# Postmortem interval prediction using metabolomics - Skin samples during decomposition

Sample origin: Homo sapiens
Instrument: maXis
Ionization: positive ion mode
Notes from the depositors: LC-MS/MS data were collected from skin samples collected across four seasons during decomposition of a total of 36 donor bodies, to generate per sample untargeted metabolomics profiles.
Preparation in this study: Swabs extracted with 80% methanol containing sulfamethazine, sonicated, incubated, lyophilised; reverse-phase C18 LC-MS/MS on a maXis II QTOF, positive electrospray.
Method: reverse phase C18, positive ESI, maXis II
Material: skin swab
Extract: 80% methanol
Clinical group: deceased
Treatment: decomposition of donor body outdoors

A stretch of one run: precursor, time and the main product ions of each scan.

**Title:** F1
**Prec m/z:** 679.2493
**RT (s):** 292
mz,height %
337.104,54
338.111,10
365.064,5
365.135,100
366.135,21
367.147,6

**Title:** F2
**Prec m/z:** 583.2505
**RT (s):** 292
mz,height %
261.117,17
267.155,11
269.137,8
337.106,100
337.229,15
338.115,14
338.992,8
339.123,13
373.177,8
583.251,11

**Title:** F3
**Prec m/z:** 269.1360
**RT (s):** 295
mz,height %
85.065,5
95.087,5
108.088,6
151.077,6
159.123,7
171.092,6
215.184,5
251.189,11
267.155,5
269.134,100

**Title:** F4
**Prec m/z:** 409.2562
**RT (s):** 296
mz,height %
117.095,4
125.104,5
177.113,4
212.110,5
269.126,4
343.050,5
363.221,6
407.181,5
407.238,5
409.256,100

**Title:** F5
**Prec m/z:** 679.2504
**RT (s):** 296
mz,height %
337.104,57
338.111,9
365.136,100
366.136,19
367.146,4

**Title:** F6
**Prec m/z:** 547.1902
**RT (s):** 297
mz,height %
175.101,4
227.128,3
233.077,17
261.109,4
335.080,5
337.104,100
338.108,31
545.313,6

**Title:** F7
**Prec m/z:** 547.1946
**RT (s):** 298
mz,height %
233.082,10
261.110,5
335.208,4
337.105,100
338.110,15
339.121,3
545.331,3
545.363,3

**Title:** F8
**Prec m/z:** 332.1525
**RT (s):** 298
mz,height %
93.075,7
105.036,10
149.063,100
155.145,7
173.116,6
197.120,7
279.241,6
297.243,7
299.185,8
315.133,28

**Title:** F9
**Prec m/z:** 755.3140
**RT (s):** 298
mz,height %
253.127,27
253.167,27
445.232,29
515.228,34
575.226,32
635.278,46
636.274,33
695.283,100
696.259,44
753.305,27

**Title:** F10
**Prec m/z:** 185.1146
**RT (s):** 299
mz,height %
85.106,10
150.930,6
167.008,5
185.115,100

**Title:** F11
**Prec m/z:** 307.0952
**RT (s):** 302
mz,height %
107.051,14
180.102,18
191.089,13
217.155,14
223.135,13
243.112,14
267.128,19
291.167,12
305.172,19
307.099,100

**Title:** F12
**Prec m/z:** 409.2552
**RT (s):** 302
mz,height %
189.011,15
197.135,12
233.059,11
327.198,12
329.065,11
351.121,17
351.172,11
356.229,13
407.193,16
409.258,100

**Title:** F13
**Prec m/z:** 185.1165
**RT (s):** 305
mz,height %
97.062,70
160.970,18
180.020,100
182.052,20
183.063,73

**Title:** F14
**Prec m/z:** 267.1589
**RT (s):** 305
mz,height %
105.018,83
127.081,87
187.117,67
194.087,64
195.087,59
214.995,59
222.191,100
249.146,59
249.194,88
265.127,71

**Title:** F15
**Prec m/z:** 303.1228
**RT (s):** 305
mz,height %
153.086,8
254.924,12
259.188,9
266.141,8
267.114,9
285.087,11
285.193,10
285.234,12
301.190,11
303.120,100

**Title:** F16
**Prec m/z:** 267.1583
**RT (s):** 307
mz,height %
97.101,84
99.087,71
110.106,37
123.076,100
139.062,71
181.059,94
215.022,29
227.105,74
233.168,55
257.136,77

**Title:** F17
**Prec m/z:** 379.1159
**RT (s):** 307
mz,height %
171.019,15
182.037,11
183.101,12
275.204,12
309.005,11
309.120,12
311.177,11
331.200,11
333.205,12
379.121,100

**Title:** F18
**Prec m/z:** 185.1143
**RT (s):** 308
mz,height %
127.143,3
185.116,100

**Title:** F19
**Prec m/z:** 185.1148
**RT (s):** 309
mz,height %
85.104,37
124.090,19
127.154,18
141.120,14
144.001,9
167.140,12
185.113,100

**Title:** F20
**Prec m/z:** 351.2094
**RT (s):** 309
mz,height %
133.093,17
149.066,13
153.103,15
169.125,15
213.019,17
248.114,14
317.201,17
349.167,35
349.197,49
351.213,100

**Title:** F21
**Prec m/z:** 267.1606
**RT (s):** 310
mz,height %
97.096,72
99.043,73
107.088,77
125.105,94
177.006,95
193.107,75
207.143,60
231.154,73
231.175,90
249.106,100

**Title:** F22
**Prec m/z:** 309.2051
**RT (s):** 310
mz,height %
109.100,69
191.087,72
193.128,60
203.148,66
227.167,72
260.075,71
291.192,84
293.210,100
307.103,87
307.165,76

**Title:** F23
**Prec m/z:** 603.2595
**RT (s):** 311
mz,height %
261.108,39
305.171,9
311.126,9
337.104,21
365.067,7
365.140,100
366.141,34
367.140,8
397.232,8
415.237,10

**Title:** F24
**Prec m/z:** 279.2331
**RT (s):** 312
mz,height %
93.075,38
95.091,50
111.052,19
135.051,20
155.077,24
172.121,20
177.128,21
180.153,20
210.167,21
279.237,100

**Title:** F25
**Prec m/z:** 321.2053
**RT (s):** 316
mz,height %
111.113,9
131.082,7
145.089,12
161.130,8
201.013,12
259.172,10
269.093,7
294.138,9
303.235,15
321.205,100

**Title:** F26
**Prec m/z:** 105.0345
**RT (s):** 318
mz,height %
104.068,11
104.999,17
105.035,100

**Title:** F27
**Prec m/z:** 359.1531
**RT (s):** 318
mz,height %
105.034,18
157.076,9
163.079,100
164.087,15
179.071,51
179.105,11
209.139,9
249.155,10
285.124,9
299.161,11

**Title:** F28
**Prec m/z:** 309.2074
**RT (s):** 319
mz,height %
93.070,35
107.048,46
173.111,25
177.092,29
207.138,30
245.187,34
291.198,100
293.211,28
307.177,40
309.211,85

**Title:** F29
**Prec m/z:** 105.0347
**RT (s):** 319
mz,height %
105.033,100
105.071,13

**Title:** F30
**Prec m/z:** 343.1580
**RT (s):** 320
mz,height %
105.036,12
109.103,5
163.040,8
163.077,100
164.054,4
164.079,18
183.102,4
201.112,6
325.212,3
341.204,6

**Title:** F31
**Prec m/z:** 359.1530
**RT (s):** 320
mz,height %
99.042,12
105.035,36
163.074,100
164.079,20
179.067,56
179.106,12
180.081,11
183.080,12
357.189,12
357.256,12

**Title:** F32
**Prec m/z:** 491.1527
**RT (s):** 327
mz,height %
105.034,20
149.057,22
160.991,9
267.059,6
285.068,7
334.096,100
335.101,10
371.083,13
475.105,22
476.106,6

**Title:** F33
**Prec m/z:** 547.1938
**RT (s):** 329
mz,height %
233.077,16
337.103,100
338.058,3
338.108,17
339.112,4

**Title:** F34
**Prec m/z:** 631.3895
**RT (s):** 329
mz,height %
149.061,100
253.146,19
299.257,39
315.089,19
315.132,20
317.139,26
337.102,91
338.100,20
443.262,15
611.318,18

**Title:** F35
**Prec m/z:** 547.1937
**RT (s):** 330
mz,height %
233.077,11
337.104,100
338.107,18

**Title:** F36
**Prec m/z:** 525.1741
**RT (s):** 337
mz,height %
135.033,6
147.045,7
261.120,7
262.120,7
321.192,6
403.186,11
409.118,8
449.329,6
523.328,11
525.182,100

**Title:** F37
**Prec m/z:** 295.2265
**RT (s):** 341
mz,height %
107.088,45
131.081,60
135.077,43
253.138,48
265.205,43
277.203,70
278.220,51
279.239,100
293.208,72
293.242,42

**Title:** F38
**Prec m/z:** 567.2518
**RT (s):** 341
mz,height %
188.101,5
195.026,4
263.067,4
322.177,4
337.053,20
337.106,100
337.247,5
338.073,5
338.110,21
565.342,12

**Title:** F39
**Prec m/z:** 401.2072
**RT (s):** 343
mz,height %
99.085,7
105.019,7
161.115,7
197.008,7
263.224,6
345.139,12
399.059,10
399.274,10
399.312,11
401.205,100

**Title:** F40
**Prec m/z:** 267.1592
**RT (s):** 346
mz,height %
98.983,6
107.080,9
112.117,7
123.113,8
215.179,6
234.125,10
249.144,6
249.182,7
251.205,6
267.159,100

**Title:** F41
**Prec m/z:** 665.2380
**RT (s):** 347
mz,height %
337.106,100
338.112,35
340.116,16
345.175,78
349.240,17
351.125,73
352.109,19
353.193,16
663.248,16
663.418,43

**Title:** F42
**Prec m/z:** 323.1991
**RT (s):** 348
mz,height %
136.976,12
137.001,48
155.014,28
193.064,11
211.056,19
211.079,57
249.129,9
267.139,59
268.145,16
323.194,100

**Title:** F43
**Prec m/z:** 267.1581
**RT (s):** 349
mz,height %
95.081,39
98.986,100
105.076,41
141.124,36
155.046,36
165.059,34
179.137,37
211.109,50
249.120,57
265.178,73

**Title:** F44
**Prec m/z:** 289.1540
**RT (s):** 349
mz,height %
111.084,20
161.998,21
164.069,17
183.170,16
193.180,19
253.163,19
255.216,15
269.193,17
273.200,24
289.150,100

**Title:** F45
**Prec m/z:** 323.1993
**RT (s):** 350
mz,height %
136.998,35
155.016,25
194.066,39
211.044,45
211.074,34
249.123,37
267.139,100
289.263,23
321.204,27
321.237,34

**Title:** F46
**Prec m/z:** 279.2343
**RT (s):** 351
mz,height %
95.084,100
96.090,53
97.099,77
113.055,57
118.851,88
126.039,56
181.062,66
191.145,65
259.200,75
261.193,80

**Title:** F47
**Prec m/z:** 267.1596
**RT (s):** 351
mz,height %
146.094,8
160.137,10
163.129,8
169.124,8
193.156,8
213.056,12
231.132,8
243.079,9
249.186,13
267.160,100

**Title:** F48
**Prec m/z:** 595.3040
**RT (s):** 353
mz,height %
267.087,27
279.146,29
283.119,25
284.165,26
337.104,75
338.109,25
559.292,100
560.281,68
575.279,42
593.263,37

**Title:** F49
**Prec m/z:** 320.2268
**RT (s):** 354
mz,height %
146.093,12
181.124,11
189.122,13
284.266,20
301.143,13
301.222,85
302.219,20
303.110,8
318.166,14
320.226,100

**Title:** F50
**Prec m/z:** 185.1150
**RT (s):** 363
mz,height %
167.145,15
185.114,100

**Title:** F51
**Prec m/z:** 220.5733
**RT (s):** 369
mz,height %
105.034,55
119.946,7
138.010,6
151.150,10
161.001,6
163.073,100
163.134,7
184.005,11
208.993,4

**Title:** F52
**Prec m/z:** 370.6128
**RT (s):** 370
mz,height %
99.075,5
105.033,31
106.043,6
163.075,100
164.083,5
169.081,5
335.293,9
351.264,6
353.311,5
368.137,15

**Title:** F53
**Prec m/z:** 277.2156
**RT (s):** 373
mz,height %
91.057,58
96.026,82
105.071,84
121.100,46
187.117,66
215.019,75
237.108,57
251.066,55
259.134,47
273.123,100

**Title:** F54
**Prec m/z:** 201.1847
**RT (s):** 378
mz,height %
89.061,100
101.059,80
109.112,60
117.094,66
181.158,32

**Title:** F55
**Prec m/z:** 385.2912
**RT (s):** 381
mz,height %
217.199,2
229.065,2
241.202,2
246.195,2
261.129,2
271.180,2
273.148,2
311.129,2
375.178,2
385.294,100

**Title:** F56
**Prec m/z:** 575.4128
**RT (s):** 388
mz,height %
177.118,2
261.114,3
262.116,1
337.107,9
338.106,2
365.135,14
366.143,4
573.314,2
573.399,11
575.412,100

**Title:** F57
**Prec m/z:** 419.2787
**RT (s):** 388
mz,height %
85.096,5
99.085,4
133.090,4
163.077,19
195.126,4
239.156,6
380.142,4
410.212,3
417.245,3
419.278,100

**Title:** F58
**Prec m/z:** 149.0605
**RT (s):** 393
mz,height %
105.035,20
149.062,100

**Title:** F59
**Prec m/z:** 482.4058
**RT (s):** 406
mz,height %
133.091,9
177.114,20
195.118,8
283.174,28
284.165,8
465.282,7
465.373,100
466.371,23
466.392,27
482.413,57

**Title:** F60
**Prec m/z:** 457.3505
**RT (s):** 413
mz,height %
119.089,2
189.163,2
207.180,5
229.161,5
233.160,5
271.081,3
437.347,2
455.221,2
455.353,24
457.350,100

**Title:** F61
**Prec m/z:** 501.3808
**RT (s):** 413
mz,height %
117.091,3
123.120,2
133.090,3
154.090,3
233.084,2
261.113,4
297.146,3
309.183,3
499.367,5
501.379,100

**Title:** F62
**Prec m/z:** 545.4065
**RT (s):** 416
mz,height %
117.098,2
229.130,2
231.073,2
233.081,7
337.057,5
337.104,32
338.106,7
525.345,3
543.345,5
545.401,100

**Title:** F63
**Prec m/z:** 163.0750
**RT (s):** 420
mz,height %
105.027,14
163.075,100

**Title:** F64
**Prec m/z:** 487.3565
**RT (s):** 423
mz,height %
97.064,7
133.094,7
183.103,7
237.174,7
251.121,7
315.201,8
385.213,8
467.320,6
485.352,8
487.357,100

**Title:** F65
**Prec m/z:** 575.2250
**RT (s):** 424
mz,height %
261.105,36
337.104,76
338.109,35
339.095,6
365.137,100
366.137,50
396.369,6
573.187,10
573.323,8
573.405,7

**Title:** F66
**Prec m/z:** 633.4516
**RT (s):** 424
mz,height %
144.080,6
223.144,6
261.109,6
333.193,5
337.089,6
337.114,10
589.433,6
630.247,8
631.263,7
633.459,100

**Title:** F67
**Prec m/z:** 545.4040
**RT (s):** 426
mz,height %
163.111,3
233.079,9
241.188,3
291.216,4
331.206,4
337.063,6
337.103,42
338.107,6
543.386,3
545.400,100

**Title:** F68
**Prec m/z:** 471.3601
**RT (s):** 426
mz,height %
164.075,11
193.170,9
245.162,12
261.110,18
425.340,11
453.091,9
453.338,33
469.296,14
469.324,13
471.358,100

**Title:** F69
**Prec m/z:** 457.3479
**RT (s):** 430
mz,height %
181.124,7
209.122,9
227.127,8
269.232,6
325.286,9
327.141,11
421.343,9
455.277,8
455.369,10
457.348,100

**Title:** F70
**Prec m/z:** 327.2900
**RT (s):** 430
mz,height %
83.079,8
97.107,7
189.160,7
239.244,6
273.255,7
309.282,8
325.120,5
325.195,100
325.271,9
327.292,12

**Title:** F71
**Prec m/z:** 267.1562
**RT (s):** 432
mz,height %
99.044,8
123.112,11
157.062,11
197.132,11
223.120,6
239.151,5
240.742,3
249.232,6
267.156,100

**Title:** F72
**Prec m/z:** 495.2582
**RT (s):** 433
mz,height %
117.094,12
133.085,12
283.181,17
383.130,8
411.316,15
439.177,28
492.323,9
493.264,19
493.326,58
495.257,100

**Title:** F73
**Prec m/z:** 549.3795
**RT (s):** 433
mz,height %
233.082,22
243.121,6
337.044,5
337.106,100
338.059,5
338.110,24
507.319,6
547.373,12
547.421,5
549.376,85

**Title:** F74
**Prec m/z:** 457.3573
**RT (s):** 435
mz,height %
251.165,8
421.348,17
422.350,16
437.336,7
438.345,7
439.327,21
439.362,20
440.355,13
455.252,8
455.346,100

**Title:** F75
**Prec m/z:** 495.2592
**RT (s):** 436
mz,height %
117.090,5
185.126,4
189.115,3
429.334,3
439.152,8
439.201,13
440.199,4
457.345,3
493.336,14
495.255,100

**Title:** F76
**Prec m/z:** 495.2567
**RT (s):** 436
mz,height %
258.119,2
429.341,3
439.192,12
457.332,2
479.371,2
479.403,3
492.331,2
493.263,4
493.335,12
495.254,100

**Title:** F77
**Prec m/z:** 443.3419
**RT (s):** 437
mz,height %
185.129,14
189.156,13
215.138,25
233.076,29
315.087,17
409.335,16
427.367,17
428.296,14
441.322,28
443.338,100

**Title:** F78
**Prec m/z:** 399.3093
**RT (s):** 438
mz,height %
100.074,9
109.104,8
189.118,8
227.040,8
235.158,10
317.199,8
374.052,8
383.305,8
397.314,20
399.304,100

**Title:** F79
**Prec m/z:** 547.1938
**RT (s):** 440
mz,height %
233.043,6
233.083,15
285.066,5
337.024,10
337.104,100
338.099,16
339.107,7
339.132,5
545.326,12
545.398,35

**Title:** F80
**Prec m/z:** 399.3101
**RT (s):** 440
mz,height %
95.087,16
170.083,8
175.159,10
291.253,8
341.287,8
361.321,8
383.316,10
384.329,8
397.292,17
399.307,100

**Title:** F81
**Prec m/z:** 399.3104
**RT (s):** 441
mz,height %
143.075,14
199.083,11
200.160,13
221.154,9
296.225,11
339.112,10
379.317,17
381.216,9
397.300,18
399.306,100

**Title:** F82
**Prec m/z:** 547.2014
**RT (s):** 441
mz,height %
147.078,7
204.185,6
233.077,5
235.125,6
307.134,6
312.248,5
337.014,8
337.106,100
338.099,16
545.397,40

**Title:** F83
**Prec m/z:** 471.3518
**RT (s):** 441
mz,height %
122.050,18
171.082,15
175.100,16
261.106,100
262.117,20
297.177,16
369.323,15
371.222,15
456.303,16
469.323,47

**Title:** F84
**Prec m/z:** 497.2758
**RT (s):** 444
mz,height %
173.079,18
175.066,18
261.102,48
277.218,20
278.204,22
295.229,28
385.114,24
441.223,26
495.339,35
497.276,100

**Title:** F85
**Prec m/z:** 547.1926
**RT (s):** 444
mz,height %
201.165,8
233.092,13
243.045,9
261.097,9
282.290,9
337.105,100
338.105,39
528.429,16
545.347,9
545.381,26

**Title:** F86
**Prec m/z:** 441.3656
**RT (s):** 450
mz,height %
92.060,33
171.074,33
187.151,31
191.177,59
231.206,33
233.076,100
282.253,50
423.313,65
423.374,49
424.330,30

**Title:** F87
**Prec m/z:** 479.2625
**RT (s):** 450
mz,height %
97.060,11
107.084,11
177.098,11
267.166,13
413.345,14
423.209,15
459.322,12
477.257,18
477.322,22
479.259,100

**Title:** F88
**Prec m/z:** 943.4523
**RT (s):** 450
mz,height %
181.125,7
189.104,8
294.090,6
315.092,10
361.218,6
499.256,12
601.203,10
601.304,100
602.299,21
603.320,14

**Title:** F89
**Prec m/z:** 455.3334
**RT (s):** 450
mz,height %
159.117,31
193.056,30
253.058,26
277.219,29
323.137,27
327.123,24
437.350,25
439.332,29
453.345,37
455.336,100

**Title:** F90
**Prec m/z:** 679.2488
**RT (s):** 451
mz,height %
337.105,39
338.091,5
338.107,4
365.135,100
366.091,3
366.139,18
367.141,4
677.404,3

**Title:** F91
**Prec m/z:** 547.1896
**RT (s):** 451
mz,height %
191.101,7
233.074,22
261.119,5
270.234,7
275.136,5
337.062,17
337.106,100
338.111,24
545.412,9
545.690,5

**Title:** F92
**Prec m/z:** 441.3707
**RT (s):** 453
mz,height %
171.118,19
203.185,19
231.184,14
235.130,21
255.208,16
405.352,65
423.308,16
423.366,100
424.363,15
441.365,69

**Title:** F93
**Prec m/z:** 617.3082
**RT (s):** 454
mz,height %
259.034,5
269.137,14
315.097,19
331.080,4
332.064,4
389.170,5
487.169,4
615.325,5
615.445,4
617.307,100

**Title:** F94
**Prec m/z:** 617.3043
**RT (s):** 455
mz,height %
259.036,6
269.138,12
275.011,6
315.095,17
317.177,6
333.114,8
561.214,8
615.328,6
615.433,7
617.303,100

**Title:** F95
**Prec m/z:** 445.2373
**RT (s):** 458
mz,height %
175.114,17
251.179,20
315.076,16
316.099,21
329.259,19
425.338,24
429.362,23
442.310,17
443.214,18
443.341,100

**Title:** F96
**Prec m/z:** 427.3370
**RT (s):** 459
mz,height %
167.106,6
179.147,6
239.165,7
247.178,6
255.198,6
337.293,6
408.339,10
425.334,5
425.362,8
427.335,100

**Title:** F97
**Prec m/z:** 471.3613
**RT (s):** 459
mz,height %
187.104,9
231.219,10
241.193,9
261.110,11
303.176,9
453.325,13
453.345,12
454.320,9
469.341,19
471.360,100

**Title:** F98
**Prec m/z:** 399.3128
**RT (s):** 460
mz,height %
106.051,57
123.117,57
177.116,56
303.175,62
351.304,84
365.300,74
380.304,65
383.334,55
397.314,100
397.366,75

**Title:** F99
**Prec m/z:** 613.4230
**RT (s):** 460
mz,height %
175.137,2
209.150,2
331.175,4
365.139,3
366.126,3
427.353,4
428.369,2
592.473,2
611.431,5
613.427,100

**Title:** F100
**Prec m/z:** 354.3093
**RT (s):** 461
mz,height %
97.103,40
259.235,33
302.298,32
309.320,39
310.237,37
331.281,57
331.304,68
334.210,33
335.288,30
354.310,100

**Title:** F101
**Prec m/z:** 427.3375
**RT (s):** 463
mz,height %
123.117,7
124.116,7
189.163,11
191.181,9
233.086,6
252.190,6
411.360,9
425.309,8
425.340,8
427.340,100

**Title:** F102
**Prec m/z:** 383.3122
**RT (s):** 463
mz,height %
158.071,17
175.089,16
193.199,13
218.024,13
242.124,14
266.122,14
338.345,32
381.106,13
381.291,13
383.308,100

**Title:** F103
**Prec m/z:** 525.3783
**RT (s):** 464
mz,height %
95.085,12
187.138,7
209.116,8
211.099,12
224.094,7
296.100,7
482.315,9
522.326,10
522.362,7
523.360,100

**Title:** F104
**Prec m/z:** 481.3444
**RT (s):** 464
mz,height %
209.105,11
221.141,8
228.133,8
272.159,8
409.283,9
462.334,9
478.275,10
478.355,9
479.298,15
481.348,100

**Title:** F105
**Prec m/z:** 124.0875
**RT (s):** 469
mz,height %
123.946,9
124.037,15
124.089,100

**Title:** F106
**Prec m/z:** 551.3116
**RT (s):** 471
mz,height %
157.090,9
193.122,8
277.188,11
338.104,17
449.242,8
495.271,13
513.341,8
549.328,14
549.379,30
551.316,100

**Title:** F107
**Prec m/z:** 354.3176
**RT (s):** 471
mz,height %
119.078,50
249.190,31
283.267,22
285.169,45
287.237,33
331.301,76
332.293,70
336.290,25
352.277,25
354.321,100

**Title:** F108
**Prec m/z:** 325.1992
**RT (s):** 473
mz,height %
123.117,5
229.164,4
241.197,7
269.137,4
271.019,3
305.221,6
323.068,2
323.160,5
323.240,7
325.198,100

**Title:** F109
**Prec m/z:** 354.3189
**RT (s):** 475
mz,height %
145.067,25
167.177,23
199.133,38
211.151,32
219.214,27
313.290,38
331.293,79
332.305,26
352.228,29
354.318,100

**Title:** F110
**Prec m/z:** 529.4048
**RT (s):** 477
mz,height %
171.135,7
236.155,6
251.054,6
294.128,6
301.206,6
455.271,6
467.300,9
467.338,7
527.325,7
529.412,100

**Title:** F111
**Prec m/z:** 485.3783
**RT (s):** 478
mz,height %
227.136,7
265.259,7
295.026,11
317.088,7
381.313,8
419.378,8
427.293,9
444.244,7
483.344,12
485.382,100

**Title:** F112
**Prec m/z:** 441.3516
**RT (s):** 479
mz,height %
109.043,13
218.216,14
220.194,15
233.082,12
289.219,16
328.275,12
425.329,29
425.356,40
439.346,21
441.352,100

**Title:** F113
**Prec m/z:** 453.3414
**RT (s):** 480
mz,height %
109.107,25
175.141,24
201.158,33
203.185,25
273.101,27
325.026,32
412.327,28
451.291,27
451.374,28
453.343,100

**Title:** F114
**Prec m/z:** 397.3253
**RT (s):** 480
mz,height %
134.094,12
137.131,10
193.165,11
216.193,10
225.027,10
227.171,10
232.149,13
256.225,13
289.281,14
397.324,100

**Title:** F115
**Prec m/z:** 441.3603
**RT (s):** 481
mz,height %
191.179,100
215.168,59
219.141,62
221.201,74
233.084,68
245.155,62
421.271,81
439.295,58
439.337,89
439.374,73

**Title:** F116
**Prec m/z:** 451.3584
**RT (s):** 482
mz,height %
109.095,45
185.132,47
203.190,64
217.197,62
245.162,53
307.279,48
434.363,46
435.357,53
449.330,85
449.348,100

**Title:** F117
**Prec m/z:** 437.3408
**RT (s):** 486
mz,height %
173.139,4
227.142,4
247.141,4
299.189,4
305.248,4
324.258,4
333.299,4
435.280,6
435.395,4
437.336,100

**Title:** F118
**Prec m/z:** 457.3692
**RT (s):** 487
mz,height %
101.060,19
175.153,28
191.187,29
231.185,25
233.169,19
243.204,25
398.322,19
439.350,59
455.362,31
457.375,100
